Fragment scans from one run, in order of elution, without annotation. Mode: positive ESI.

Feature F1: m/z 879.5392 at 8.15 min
peak_mz    RA
---------------------
451.3564   999
879.5355   749
452.3556   348
877.4000   228
877.5743   154
469.3658   152
876.5947   125
877.6372   121
453.3601   91
875.6473   85
877.5136   70
226.9562   58
808.6072   52
877.5280   52

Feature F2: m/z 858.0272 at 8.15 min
peak_mz    RA
---------------------
858.0277   999
855.5641   121
854.9069   50
855.9034   49
855.6237   36
433.4055   35
305.1393   33
854.0447   27
443.3094   27
856.0292   25
854.4111   25
748.5475   24
433.3232   23
283.0176   22

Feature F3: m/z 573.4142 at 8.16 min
peak_mz    RA
---------------------
317.1738   999
318.1754   302
573.4130   252
319.1826   71
571.4485   38
315.1554   37
125.0970   29
149.0947   28
291.2018   28
316.1586   25
571.3865   22
335.1817   22
431.3170   22

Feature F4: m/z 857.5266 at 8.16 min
peak_mz    RA
---------------------
857.5280   999
855.5652   63
854.4013   51
441.2979   46
855.0626   46
853.5817   40
855.9139   38
854.9053   32
518.3918   31
854.5538   31
580.8896   29
342.1714   29
855.3947   29
855.4430   29

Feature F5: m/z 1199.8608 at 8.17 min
peak_mz    RA
---------------------
1199.8599  999
1197.8578  33
573.4423   31
226.9477   29
591.4180   26
836.5214   23
838.8349   21
661.4124   20
557.0339   19
1198.2158  19
430.9182   18
835.4922   18
209.0810   18
374.9011   18

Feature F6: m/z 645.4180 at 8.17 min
peak_mz    RA
---------------------
611.4243   999
611.9246   956
612.4262   262
643.4711   126
612.9271   125
347.2147   60
613.4343   57
361.2003   50
477.3485   41
610.4184   41
625.7518   35
133.1037   32
387.2122   30
478.3720   28

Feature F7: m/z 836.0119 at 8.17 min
peak_mz    RA
---------------------
836.0134   999
833.5546   78
226.9559   52
430.9128   38
294.9386   38
832.5831   37
833.3768   37
834.3810   35
566.8896   34
833.0447   31
833.4379   30
832.4090   29
832.7300   29
831.6077   27

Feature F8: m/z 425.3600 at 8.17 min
peak_mz    RA
---------------------
425.3613   999
224.1384   52
133.0991   51
121.1057   48
163.1434   48
423.7684   48
214.1341   47
105.0900   44
119.0798   44
237.2566   44
161.1331   42
160.0923   42
266.8519   36
93.0695    35

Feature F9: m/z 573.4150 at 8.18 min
peak_mz    RA
---------------------
317.1745   999
318.1768   194
573.4144   192
319.1871   45
315.1540   37
571.4493   29
571.3926   26
291.1533   24
125.0945   21
133.1003   20

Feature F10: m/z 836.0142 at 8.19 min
peak_mz    RA
---------------------
836.0118   999
833.5798   174
833.3945   105
226.9518   103
832.3920   84
833.0458   76
832.5738   68
832.4391   66
832.8951   62
362.9247   61
365.1430   53
277.1855   53
831.5811   48
833.8988   44

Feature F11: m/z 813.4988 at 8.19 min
peak_mz    RA
---------------------
813.4992   999
811.3799   31
811.5582   29
810.8823   28
811.4973   27
810.5198   23
335.1800   20
472.3521   18
810.3905   17
185.1210   16
365.1317   16
809.5263   15
341.2319   15
574.4246   15

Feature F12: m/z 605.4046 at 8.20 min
peak_mz    RA
---------------------
605.4040   999
603.4322   326
225.0765   245
161.0607   207
545.3790   201
546.3907   185
434.2471   150
347.2119   149
226.0779   145
179.0705   141
365.1408   118
318.1751   115
603.8972   115
333.1617   112

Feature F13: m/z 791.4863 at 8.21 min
peak_mz    RA
---------------------
791.4883   999
789.5558   138
788.5186   85
788.5643   62
789.0168   54
789.8799   43
787.5560   42
788.3519   34
349.2085   26
788.8747   23
787.4614   21
335.2604   21
775.5647   21
547.3766   20

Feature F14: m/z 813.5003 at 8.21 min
peak_mz    RA
---------------------
813.5032   999
811.5654   119
810.3583   91
810.5490   67
811.8818   54
810.8948   52
583.4290   48
362.9368   47
527.2953   44
226.9530   43
745.5516   43
780.0363   41
811.7166   41
639.0743   40

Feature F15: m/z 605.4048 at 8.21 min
peak_mz    RA
---------------------
605.4027   999
225.0766   468
603.4353   376
207.0661   222
493.2897   203
179.0734   178
319.1475   178
161.0593   175
433.2552   175
151.0755   165
346.2126   164
190.0587   162
226.0777   141
545.3865   141

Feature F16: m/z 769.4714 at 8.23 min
peak_mz    RA
---------------------
769.4738   999
226.9525   97
766.5104   89
766.9989   85
767.5246   56
765.5198   37
766.8415   36
362.9191   33
765.5665   31
430.9137   31
217.0984   30
767.3802   30
766.3632   28
766.8604   26

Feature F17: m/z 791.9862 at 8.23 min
peak_mz    RA
---------------------
791.9901   999
789.5486   200
226.9544   152
788.5409   113
789.0175   94
365.1381   78
788.3605   68
789.7026   67
789.3640   57
773.4894   56
694.4770   53
789.3851   53
790.3632   49
789.8617   48

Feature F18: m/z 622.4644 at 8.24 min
peak_mz    RA
---------------------
622.4634   999
619.4479   182
335.1801   178
619.5016   124
620.4300   124
317.1714   106
343.2055   106
265.9559   103
336.1828   87
255.1116   75
145.0963   68
279.1681   67
333.1583   67
309.1278   66

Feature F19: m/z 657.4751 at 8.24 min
peak_mz    RA
---------------------
657.4731   999
655.4363   621
655.9502   529
401.2319   526
211.0951   391
403.2430   325
401.2738   230
233.0801   227
399.1933   210
237.1155   200
262.1819   200
306.1216   200
381.2143   200
405.2197   200

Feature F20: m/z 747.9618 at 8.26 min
peak_mz    RA
---------------------
747.9582   999
745.5167   63
744.4975   49
744.9891   40
745.0420   37
745.9865   35
389.2068   33
217.1239   33
745.3448   32
677.5082   30
487.3123   30
463.2770   28
461.2395   26
744.3291   26

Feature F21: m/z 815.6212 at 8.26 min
peak_mz    RA
---------------------
815.6228   999
813.4985   65
813.5208   44
813.5360   37
813.6082   28
561.4219   26
561.3843   24
487.3011   24
226.9529   23
811.5159   22
814.0005   22
601.4325   19
561.3420   19
485.2908   18

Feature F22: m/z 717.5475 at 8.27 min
peak_mz    RA
---------------------
717.5479   999
715.4858   426
715.5336   164
347.1742   142
662.4371   130
433.2111   128
461.2517   107
417.2554   104
435.2737   104
561.4050   95
435.2411   94
361.2293   92
650.5197   92
434.2188   82

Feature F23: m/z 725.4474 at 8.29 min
peak_mz    RA
---------------------
725.4470   999
722.5352   101
722.8213   85
723.4861   56
723.5366   53
723.4791   47
721.5046   45
722.4869   44
723.8314   42
589.3769   40
397.2689   38
721.5652   36
211.0985   33
655.4602   32

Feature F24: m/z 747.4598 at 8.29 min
peak_mz    RA
---------------------
747.4616   999
745.5236   351
744.5393   146
743.5430   139
709.3752   118
744.9973   118
744.0709   117
744.3412   114
744.8331   102
704.4354   101
541.8400   91
745.3373   91
404.7845   90
533.3707   88

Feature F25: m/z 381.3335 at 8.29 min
peak_mz    RA
---------------------
381.3322   999
228.1242   111
361.1692   100
193.1353   93
323.1989   87
209.1127   78
277.1520   72
373.6702   69
169.0837   65
259.1260   65
379.2179   61
333.2167   43
314.6801   41

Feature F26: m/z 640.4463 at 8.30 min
peak_mz    RA
---------------------
640.4450   999
640.9462   743
639.4523   33
639.9341   11
640.8586   6
640.2815   6

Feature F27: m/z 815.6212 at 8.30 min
peak_mz    RA
---------------------
815.6204   999
365.1336   37
473.3619   33
813.5764   32
814.0476   22
533.2929   18
780.0328   18
226.9540   17
379.2055   16
485.2465   16
735.4863   16
812.5391   16
717.4980   15
813.3369   15

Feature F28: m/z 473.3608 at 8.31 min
peak_mz    RA
---------------------
473.3599   999
136.9714   133
471.3777   130
217.1177   122
251.0434   122
218.1180   116
389.2260   113
172.8585   108
266.9684   108
329.7767   99
368.3840   96
407.2718   91
470.3820   91
384.0844   88

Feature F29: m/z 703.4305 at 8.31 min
peak_mz    RA
---------------------
703.4325   999
701.4929   492
700.4835   244
226.9507   149
419.2362   143
365.1407   117
158.9628   106
700.9566   99
640.4434   80
362.9195   78
528.3282   75
417.2281   71
699.7946   70
700.5932   66

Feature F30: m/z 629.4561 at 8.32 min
peak_mz    RA
---------------------
173.1549   999
115.1096   746
627.4628   674
345.2008   546
231.1940   523
185.1348   437
371.2457   427
369.2591   381
174.1582   352
503.3484   352
243.1721   319
626.4836   319
214.1542   309
606.0770   283

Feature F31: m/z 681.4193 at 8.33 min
peak_mz    RA
---------------------
681.4200   999
365.1360   146
679.4735   134
678.4698   103
678.1419   91
617.4484   86
677.4960   84
401.2304   83
678.9396   82
678.8146   72
568.4104   69
640.4594   69
611.4672   60
261.1655   59

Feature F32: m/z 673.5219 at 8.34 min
peak_mz    RA
---------------------
640.4440   999
640.9467   846
641.4487   498
673.5189   217
641.9540   156
671.5052   121
671.4639   113
391.2395   78
419.2458   73
418.2227   61
417.2251   60
642.4523   60
399.2093   59
226.9499   57

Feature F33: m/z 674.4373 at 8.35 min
peak_mz    RA
---------------------
640.4451   999
640.9462   621
641.4484   299
641.9459   84
672.4670   58
671.4393   53
671.4719   41
672.4970   39
671.4952   37
671.4620   34
391.2469   33
217.1237   32
265.9683   29
226.9537   28

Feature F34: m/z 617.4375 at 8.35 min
peak_mz    RA
---------------------
617.4395   999
333.1660   421
615.4197   195
334.1702   113
331.1526   99
614.4393   98
335.1835   97
347.2076   81
363.2169   73
363.2728   57
145.0984   50
247.0271   50
527.3948   49
203.0950   48

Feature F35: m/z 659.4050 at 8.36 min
peak_mz    RA
---------------------
659.4087   999
401.2268   475
657.4684   445
403.2360   156
656.4291   147
616.3876   125
377.2243   107
656.9141   102
233.0719   92
627.4684   87
589.4249   83
621.3730   81
590.9097   80
135.0052   77

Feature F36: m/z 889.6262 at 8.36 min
peak_mz    RA
---------------------
889.6262   999
887.6327   193
885.5872   140
226.9496   131
888.0734   107
191.1065   106
823.5574   104
886.6324   104
417.2724   103
599.3452   100
781.0095   96
631.4234   95
689.4398   92
547.3751   90

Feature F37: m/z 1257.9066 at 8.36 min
peak_mz    RA
---------------------
1257.8936  999
226.9509   118
430.9078   92
328.2117   91
894.8766   83
231.0615   79
1253.8157  72
129.0944   69
267.1212   69
1147.3433  69
985.6193   68
209.0750   66
267.2870   66
490.0813   66

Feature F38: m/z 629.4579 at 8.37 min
peak_mz    RA
---------------------
173.1525   999
185.1360   410
115.1111   245
371.2504   237
311.2230   227
429.2812   220
231.1931   219
345.2036   215
375.2156   208
627.4550   200
214.1568   197
174.1568   195
427.2964   193
233.1749   159

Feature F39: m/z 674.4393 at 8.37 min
peak_mz    RA
---------------------
640.4448   999
640.9457   722
641.4461   311
641.9493   79
417.2248   68
671.4669   50
672.4478   47
391.2439   41
265.9609   37
642.4608   37
317.1716   30
642.4299   28
639.9305   24
642.0421   23

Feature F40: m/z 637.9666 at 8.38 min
peak_mz    RA
---------------------
635.4822   999
226.9486   987
635.4395   638

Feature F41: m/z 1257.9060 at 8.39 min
peak_mz    RA
---------------------
1257.9011  999
226.9473   202
197.9785   90
441.1877   90
755.5025   84
371.3014   82
403.9996   82
539.3142   81
835.3809   81
1194.3888  81
228.9863   79
391.2407   79
187.0298   75
430.9222   75

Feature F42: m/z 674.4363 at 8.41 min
peak_mz    RA
---------------------
640.4442   999
640.9445   606
641.4462   282
417.2259   194
672.4714   178
671.4836   153
641.9434   112
642.4433   79
226.9540   72
418.2278   62
671.6030   59
319.1888   58
391.2085   53
345.2360   49

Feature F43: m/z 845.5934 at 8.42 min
peak_mz    RA
---------------------
845.5951   999
843.5813   235
844.0496   217
842.6050   210
585.3374   192
265.9671   190
841.5754   172
231.1370   154
825.5513   132
367.1524   120
261.1364   107
588.3553   106
688.5157   106
179.1072   102

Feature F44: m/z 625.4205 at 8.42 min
peak_mz    RA
---------------------
625.4203   999
623.4287   262
347.2702   156
369.2667   156
345.2114   152
543.3743   143
623.8771   141
343.1786   136
371.2457   112
622.6708   112
623.5391   112
186.8070   109
116.1432   107
623.4739   107

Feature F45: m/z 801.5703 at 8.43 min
peak_mz    RA
---------------------
801.5661   999
799.5522   70
226.9560   55
517.2786   46
518.2780   35
543.3419   31
743.5110   30
516.2859   29
799.7316   28
601.3956   28
718.5502   28
426.2889   27
445.2633   27
520.2827   27

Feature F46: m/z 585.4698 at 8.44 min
peak_mz    RA
---------------------
585.4684   999
317.1730   70
583.4536   65
333.2016   56
305.1672   45
318.1737   43
301.1841   32
236.1305   31
495.3025   30
224.8740   29
524.2979   29
226.9475   28
536.4189   28
445.3495   27

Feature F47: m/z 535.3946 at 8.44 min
peak_mz    RA
---------------------
535.3940   999
533.3932   161
532.3812   149
270.2436   145
261.1396   119
181.1756   109
193.0051   100
226.9631   97
247.1396   97
166.9879   96
129.9859   94
158.9595   90
363.1855   88
197.9787   84

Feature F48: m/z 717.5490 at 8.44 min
peak_mz    RA
---------------------
717.5422   999
715.5110   318
433.2156   247
445.3067   167
177.0905   137
226.9537   136
419.2306   134
446.3117   133
401.2968   124
668.9758   105
313.1647   95
431.2061   89
714.0135   89
617.4174   84

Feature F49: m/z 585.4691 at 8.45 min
peak_mz    RA
---------------------
585.4723   999
317.1714   232
583.4644   103
331.2223   92
277.1385   67
301.1731   58
298.3714   55
333.2104   48
305.1722   47
501.6111   47
107.9651   44
317.2458   43
287.1143   43
132.9820   41

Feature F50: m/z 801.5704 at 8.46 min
peak_mz    RA
---------------------
801.5633   999
799.5238   292
307.1975   206
675.4152   139
225.1097   138
159.1150   136
799.5884   126
391.2099   121
233.0759   115
545.3262   106
547.3484   106
601.4026   106
698.0601   100
337.0983   96

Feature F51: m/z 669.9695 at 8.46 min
peak_mz    RA
---------------------
669.9670   999
640.4463   268
226.9512   112
640.9434   111
317.1664   95
668.4625   93
417.2289   90
401.2369   80
158.9639   79
251.0796   72
413.2674   59
415.2061   59
401.9473   58
415.3169   57

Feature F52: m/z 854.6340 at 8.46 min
peak_mz    RA
---------------------
854.6379   999
226.9505   190
852.6031   168
261.1375   166
573.3942   157
599.3331   122
850.5773   117
401.2266   113
517.3545   113
133.1196   111
270.9928   111
469.8392   109
819.1801   109
362.9337   107

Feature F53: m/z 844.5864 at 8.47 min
peak_mz    RA
---------------------
844.5803   999
842.5777   292
226.9504   289
841.5852   210
842.5688   173
319.1758   121
814.0547   100
217.0799   97
813.0136   95
708.9089   94
777.6513   94
357.2119   92
808.0917   92
822.9120   92

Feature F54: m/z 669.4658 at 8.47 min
peak_mz    RA
---------------------
669.4658   999
640.4393   54
265.9635   53
667.4695   38
417.2306   37
415.3160   28
163.0773   27
129.9866   27
418.2245   27
667.0862   26
226.9518   25
365.1490   25
415.2060   25
666.4947   23

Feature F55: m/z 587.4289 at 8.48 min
peak_mz    RA
---------------------
585.4681   999
317.1717   939
587.4213   626
307.1862   512
303.1601   200
319.1808   142
302.1438   140
183.1064   123
329.2057   112
471.3103   112
121.1046   110
275.1268   110
230.9377   108
105.0675   105

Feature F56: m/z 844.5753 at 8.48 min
peak_mz    RA
---------------------
844.5778   999
841.5951   200
842.5842   161
226.9502   122
841.6590   122
839.5833   103
265.9614   101
841.5110   101
808.0002   100
744.5475   89
717.7036   88
826.8528   88
841.7053   86
531.3334   81

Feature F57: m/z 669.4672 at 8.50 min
peak_mz    RA
---------------------
669.4667   999
666.4827   16
667.4727   16
640.4545   13
417.2271   12
415.3300   12
226.9508   11
283.2688   11
319.1864   9
265.9659   8
255.1182   8
665.4594   7
667.4182   7
233.0640   7

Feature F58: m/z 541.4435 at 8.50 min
peak_mz    RA
---------------------
541.4417   999
539.4280   121
261.1472   90
326.2662   56
513.5411   52
417.3177   51
132.9822   50
125.0622   49
259.1293   49
275.1728   49
364.2518   49
322.1417   48
289.1803   47
292.8743   47

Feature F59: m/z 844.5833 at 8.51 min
peak_mz    RA
---------------------
844.5848   999
841.5768   241
226.9483   159
842.6198   156
842.5578   143
537.8971   125
840.5740   125
401.9348   124
709.5082   111
586.3998   105
695.4790   100
463.2686   92
437.1761   91
368.1482   89

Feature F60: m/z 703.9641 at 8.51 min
peak_mz    RA
---------------------
669.9649   999
669.4661   848
701.4909   693
670.4716   468
226.9496   318
362.9300   270
417.2191   253
700.4756   219
365.1376   203
445.2865   143
445.2466   123
663.4239   111
668.4410   100
666.1976   95

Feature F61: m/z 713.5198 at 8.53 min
peak_mz    RA
---------------------
713.5101   999
629.4308   117
711.5197   116
267.1640   97
433.2201   97
647.4281   97
669.9659   87
359.2177   76
711.4710   72
663.9979   69
459.2598   66
216.9308   65
264.2922   64
655.0921   61

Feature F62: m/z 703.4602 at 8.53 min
peak_mz    RA
---------------------
669.4656   999
669.9681   719
670.4677   314
701.5012   261
226.9504   197
670.9719   146
362.9246   128
417.2287   104
663.4670   78
294.9399   69
700.4819   66
418.2350   57
365.1418   50
430.9166   50

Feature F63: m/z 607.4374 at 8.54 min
peak_mz    RA
---------------------
607.4377   999
605.4399   311
265.9617   241
197.0821   196
158.9664   178
348.2194   162
163.0547   149
602.5585   149
363.2152   144
221.9796   129
313.6969   129
220.1142   124
365.3229   122
257.0466   120

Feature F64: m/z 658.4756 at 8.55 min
peak_mz    RA
---------------------
401.2293   999
658.4724   453
402.2314   192
173.1533   127
655.4520   125
185.1340   71
399.2089   70
115.1099   68
311.2274   66
654.9355   65
656.4579   59
232.1995   57
655.9512   54
371.2387   51

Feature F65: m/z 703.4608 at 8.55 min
peak_mz    RA
---------------------
669.4667   999
669.9662   819
670.4700   462
701.4949   222
226.9520   178
670.9682   156
365.1385   67
671.4736   63
158.9632   56
417.2242   48
700.4811   44
362.9216   43
430.9156   40
670.8435   35

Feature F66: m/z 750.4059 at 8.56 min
peak_mz    RA
---------------------
709.3810   999
711.3690   755
710.3789   630
748.5334   349
712.3997   342
695.3530   334
685.4559   281
693.3523   281
670.4713   244
747.5422   225
669.4642   196
403.2463   188
685.4934   185
669.9662   177

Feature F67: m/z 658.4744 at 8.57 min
peak_mz    RA
---------------------
401.2304   999
658.4736   543
173.1538   513
655.4545   304
402.2329   238
231.1947   210
429.2909   189
214.1554   160
654.9427   158
185.1343   154
115.1130   137
656.4421   134
311.2196   130
243.1845   125

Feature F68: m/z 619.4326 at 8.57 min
peak_mz    RA
---------------------
619.4373   999
617.4432   281
307.1887   107
209.0725   77
333.1589   77
617.0135   62
226.9469   61
555.2381   60
335.1837   59
313.2884   57
377.1376   57
481.3640   55
606.9297   55
200.9530   53

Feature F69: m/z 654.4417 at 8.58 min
peak_mz    RA
---------------------
401.2276   999
654.4402   912
173.1535   282
402.2350   269
651.5145   258
371.2421   167
652.5146   156
272.1957   145
429.2878   143
226.9516   140
412.3543   134
231.1943   128
185.1307   122
652.4358   122

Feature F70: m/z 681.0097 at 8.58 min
peak_mz    RA
---------------------
677.4921   999
678.4926   905
679.4666   767
401.2261   739
195.1010   579
361.2325   547
429.2529   541
677.8340   541
267.1185   524
365.1383   491
678.1372   486
678.9573   486
679.4009   452
337.1017   381

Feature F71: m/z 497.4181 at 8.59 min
peak_mz    RA
---------------------
497.4180   999
226.9510   219
158.9635   93
347.9937   63
267.1638   57
222.0269   54
372.0883   53
222.9730   52
161.0902   49
227.9411   45
168.9907   42
236.0575   42
270.2473   42
495.3976   42

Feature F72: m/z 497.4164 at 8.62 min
peak_mz    RA
---------------------
497.4163   999
215.1032   219
158.9653   118
250.7916   109
276.7777   107
386.1294   105
494.5683   101
226.9473   99
161.1279   97
145.8613   90
495.3380   86
94.0542    82
172.1225   82
265.8942   82

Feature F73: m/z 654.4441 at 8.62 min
peak_mz    RA
---------------------
401.2285   999
654.4432   556
173.1528   242
402.2364   200
241.1109   168
214.1591   147
226.9583   143
411.3601   111
231.1944   92
633.7449   90
652.4540   82
601.4262   80
652.5241   76
369.2594   75

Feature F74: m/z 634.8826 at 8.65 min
peak_mz    RA
---------------------
226.9503   999
631.4695   485
632.4466   370
632.9344   355
158.9644   327
631.4431   290
430.9207   285
209.1267   187
227.9557   177
633.0941   172
605.4016   167
45.0002    157
350.1813   145
567.3978   145

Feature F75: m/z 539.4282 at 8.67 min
peak_mz    RA
---------------------
539.4280   999
173.1333   97
536.6956   81
85.9983    76
158.9605   76
265.9592   76
129.9845   71
375.1935   68
197.9704   67
470.5593   67
536.4192   65
191.1093   64
302.8774   64
470.3394   64

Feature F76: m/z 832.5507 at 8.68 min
peak_mz    RA
---------------------
764.5688   999
829.6335   447
830.5780   410
226.9555   376
765.5674   329
829.5660   329
631.4283   264
573.3426   247
216.9364   227
672.7772   224
307.1627   203
419.3652   200
324.0034   190
205.0921   186

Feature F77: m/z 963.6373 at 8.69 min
peak_mz    RA
---------------------
963.6413   999
226.9506   399
961.6656   339
891.5734   265
265.9581   168
892.5634   149
961.1339   129
362.9310   123
655.3963   118
158.9577   108
319.2286   106
151.1826   105
959.6531   105
400.8849   103

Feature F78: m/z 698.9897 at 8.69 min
peak_mz    RA
---------------------
698.9856   999
697.4808   234
669.9704   209
226.9525   166
669.4662   157
362.9324   130
417.2246   112
415.2062   88
158.9629   82
695.5442   76
697.1592   74
696.8248   73
697.2169   67
249.1506   66

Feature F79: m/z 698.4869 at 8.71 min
peak_mz    RA
---------------------
698.4857   999
226.9529   85
362.9277   65
669.4678   41
669.9556   41
430.9085   34
696.8257   31
696.4680   29
417.2413   29
629.4835   27
631.4780   27
294.9390   26
633.5499   25
696.9522   24

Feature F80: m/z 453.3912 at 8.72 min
peak_mz    RA
---------------------
453.3905   999
187.0328   128
397.0324   109
385.2392   103
318.7953   97
345.2391   92
302.1338   81
389.8700   81
413.2611   81
436.2573   81
248.9153   78
118.9349   72
373.2433   67
301.6916   56

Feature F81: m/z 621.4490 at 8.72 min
peak_mz    RA
---------------------
621.4480   999
619.4518   331
618.4656   126
211.0922   124
164.9205   79
226.9542   78
596.3941   66
158.9669   65
579.4443   56
361.2292   55
125.0920   51
499.0758   50
601.3184   50
129.9861   49

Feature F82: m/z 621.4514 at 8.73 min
peak_mz    RA
---------------------
621.4468   999
619.4581   331
211.0947   91
433.3460   91
618.4308   63
335.1790   62
94.0063    45
212.0969   45
129.9910   44
125.0958   43
391.2545   43
340.2522   40
183.1037   40
322.2067   40

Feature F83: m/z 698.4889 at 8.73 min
peak_mz    RA
---------------------
698.4879   999
430.9067   45
226.9524   33
417.2242   22
696.5157   17
696.5910   16
672.7690   15
311.2900   14
677.4692   13
415.2536   12
362.9258   12
401.2261   12
695.5338   11
643.4097   11

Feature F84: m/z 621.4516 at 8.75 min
peak_mz    RA
---------------------
621.4517   999
619.4453   241
164.9255   96
433.3494   90
211.0959   82
206.1193   80
171.1044   68
604.0692   68
230.9416   65
434.3728   62
195.0973   60
119.0916   57
434.3295   57
100.0461   56

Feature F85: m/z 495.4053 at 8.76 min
peak_mz    RA
---------------------
495.4042   999
289.8409   159
158.9903   139
90.9831    130
226.9525   127
170.9744   125
158.9671   116
298.1974   113
222.9677   108
238.0359   93
433.2201   91
450.4266   91
346.0205   82
366.7352   82

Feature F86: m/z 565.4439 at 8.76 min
peak_mz    RA
---------------------
565.4461   999
563.4348   338
226.9534   316
530.8679   132
158.9691   124
535.4362   124
263.0143   115
341.2141   95
258.1355   93
281.1495   93
338.3515   93
81.9951    89
240.1636   85
412.1987   83

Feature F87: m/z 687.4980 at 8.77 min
peak_mz    RA
---------------------
685.5073   999
685.4419   768
684.4782   590
173.1569   571
683.9717   388
685.9877   310
402.2333   284
271.9134   253
214.1595   238
401.2325   236
164.9231   214
142.9397   212
679.4391   212
543.4013   205

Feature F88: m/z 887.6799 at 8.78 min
peak_mz    RA
---------------------
887.6808   999
631.4147   58
747.5260   49
885.6359   48
226.9519   46
603.3354   43
632.4203   41
158.9633   37
545.4097   27
883.6117   27
265.9580   24
466.2343   24
749.0355   24
131.0811   24

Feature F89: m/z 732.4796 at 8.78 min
peak_mz    RA
---------------------
698.4858   999
698.9894   592
699.4869   486
699.9973   166
226.9550   108
729.5338   95
730.5297   59
697.9122   54
700.4880   46
699.0886   44
701.4973   37
430.9066   36
672.7770   33
709.1100   31

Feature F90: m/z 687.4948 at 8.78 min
peak_mz    RA
---------------------
685.4888   999
685.4313   783
687.4927   699
684.4688   641
401.2255   543
683.9520   435
685.9631   388
685.6233   368
429.2684   361
173.1507   351
684.9629   324
233.1721   317
683.4737   307
503.2950   270

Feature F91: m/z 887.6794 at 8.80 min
peak_mz    RA
---------------------
887.6782   999
226.9482   20
885.6432   17
883.5997   14
885.6034   13
362.9273   12
129.9928   12
531.3968   11
158.9686   11
205.0861   11
884.6154   11
883.6953   10
885.7225   10
265.9620   10

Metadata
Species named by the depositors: Homo sapiens
Mass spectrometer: maXis
Preparation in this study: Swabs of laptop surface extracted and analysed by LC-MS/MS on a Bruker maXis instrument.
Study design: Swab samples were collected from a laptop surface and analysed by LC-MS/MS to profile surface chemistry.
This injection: material: laptop surface swab; setting: laptop surface
Dataset: laptop v3
MassIVE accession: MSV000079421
